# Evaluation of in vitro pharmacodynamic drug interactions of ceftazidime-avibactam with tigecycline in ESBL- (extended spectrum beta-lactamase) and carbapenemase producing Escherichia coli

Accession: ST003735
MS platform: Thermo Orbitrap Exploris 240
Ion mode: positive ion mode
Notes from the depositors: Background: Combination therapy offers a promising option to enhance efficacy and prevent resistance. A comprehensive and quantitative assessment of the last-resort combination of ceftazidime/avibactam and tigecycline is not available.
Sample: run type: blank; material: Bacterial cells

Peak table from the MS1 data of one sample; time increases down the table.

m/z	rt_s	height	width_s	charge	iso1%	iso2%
289.1543	519	6.7e4	16	-	-	-
285.2170	519	4.8e4	129	-	-	-
273.1267	519	4.2e4	17	-	-	-
317.1490	519	4.1e4	16	-	-	-
167.1540	519	3.9e4	11	-	-	-
75.0996	519	3.8e4	14	-	-	-
262.8876	520	8.3e5	44	-	-	-
168.0687	520	5.1e5	19	-	-	-
382.8369	520	4.9e5	30	-	-	-
502.7860	520	2.3e5	22	-	-	-
622.7349	520	1.3e5	14	-	-	-
122.0839	520	1.1e5	6	-	-	-
742.6837	520	8.0e4	14	-	-	-
384.8327	520	7.3e4	17	-	-	-
116.0873	520	6.7e4	54	-	-	-
764.6655	520	6.4e4	15	-	-	-
245.1130	520	5.3e4	16	-	-	-
247.1650	520	4.4e4	76	-	-	-
102.0912	520	4.0e4	14	-	-	-
166.0906	520	3.9e4	6	-	-	-
277.2138	520	3.6e4	11	-	-	-
148.0967	521	1.3e5	146	-	-	-
342.2384	521	6.6e4	76	-	-	-
202.1072	521	4.8e4	58	-	-	-
526.4304	521	3.7e4	18	-	-	-
175.0864	521	3.6e4	18	-	-	-
283.1320	522	8.0e4	15	-	-	-
180.8942	522	5.3e4	30	-	-	-
341.2067	522	5.3e4	34	-	-	-
209.1282	522	4.0e4	44	-	-	-
286.1758	522	3.8e4	28	-	-	-
266.1052	522	3.7e4	20	-	-	-
367.2013	522	3.5e4	65	-	-	-
296.1600	522	3.4e4	11	-	-	-
72.0806	523	1.7e6	6	-	-	-
84.0806	523	2.9e5	29	-	-	-
105.0697	523	1.7e5	577	-	-	-
300.8434	523	5.7e4	67	-	-	-
194.1285	523	3.9e4	31	-	-	-
74.0599	524	6.6e5	24	-	-	-
494.8108	524	1.7e5	5	-	-	-
470.8110	524	1.6e5	6	-	-	-
196.0602	524	9.7e4	49	-	-	-
212.1061	524	8.3e4	8	-	-	-
170.1286	524	4.0e4	27	-	-	-
90.0548	525	1.4e6	12	-	-	-
264.1421	525	7.0e4	26	-	-	-
185.1646	525	6.3e4	54	-	-	-
214.1265	525	6.0e4	19	-	-	-
733.0219	525	5.3e4	35	-	-	-
198.1316	525	4.7e4	45	-	-	-
151.0963	525	4.1e4	61	-	-	-
342.1479	525	3.9e4	17	-	-	-
131.0530	525	3.8e4	17	-	-	-
145.1051	525	3.5e4	11	-	-	-
180.1130	525	3.3e4	9	-	-	-
198.0759	526	1.1e5	31	-	-	-
264.8835	526	9.0e4	29	-	-	-
116.0531	526	6.4e4	54	-	-	-
635.0546	526	5.5e4	23	-	-	-
504.7816	526	5.4e4	25	-	-	-
132.0983	526	5.1e4	25	-	-	-
755.0034	526	5.0e4	8	-	-	-
420.7926	526	4.9e4	39	-	-	-
89.0418	527	7.7e4	56	-	-	-
184.1079	527	7.3e4	89	-	-	-
224.1279	527	5.8e4	120	-	-	-
291.0973	527	5.1e4	15	-	-	-
617.7796	527	5.0e4	19	-	-	-
209.1031	527	4.4e4	6	-	-	-
162.0759	527	4.4e4	40	-	-	-
253.1180	527	3.6e4	28	-	-	-
533.7152	527	3.4e4	18	-	-	-
120.0653	528	1.8e6	15	-	-	-
132.0653	528	1.4e6	11	-	-	-
194.1174	528	2.2e5	210	-	-	-
395.1567	528	1.4e5	38	-	-	-
354.2384	528	9.2e4	66	-	-	-
313.1755	528	4.4e4	71	-	-	-
184.1330	528	4.0e4	26	-	-	-
204.0865	528	3.4e4	6	-	-	-
134.0349	528	3.3e4	16	-	-	-
299.1597	528	3.2e4	37	-	-	-
178.0609	529	4.8e4	43	-	-	-
117.0764	529	4.4e4	6	-	-	-
190.1073	529	3.3e4	17	-	-	-
74.0600	530	6.1e5	7	1	6	-
184.9853	530	2.2e5	6	-	-	-
263.1422	530	4.1e4	7	-	-	-
222.1234	530	3.7e4	31	-	-	-
134.0711	530	8.5e4	64	-	-	-
138.1073	530	4.8e4	27	-	-	-
424.3629	530	3.7e4	13	-	-	-
106.0497	531	4.1e5	8	-	-	-
144.1017	531	3.3e5	34	-	-	-
117.0675	531	8.4e4	51	-	-	-
132.1041	531	7.5e4	9	-	-	-
518.7599	531	6.5e4	41	-	-	-
160.0967	531	6.0e4	41	-	-	-
148.0425	531	4.5e4	29	-	-	-
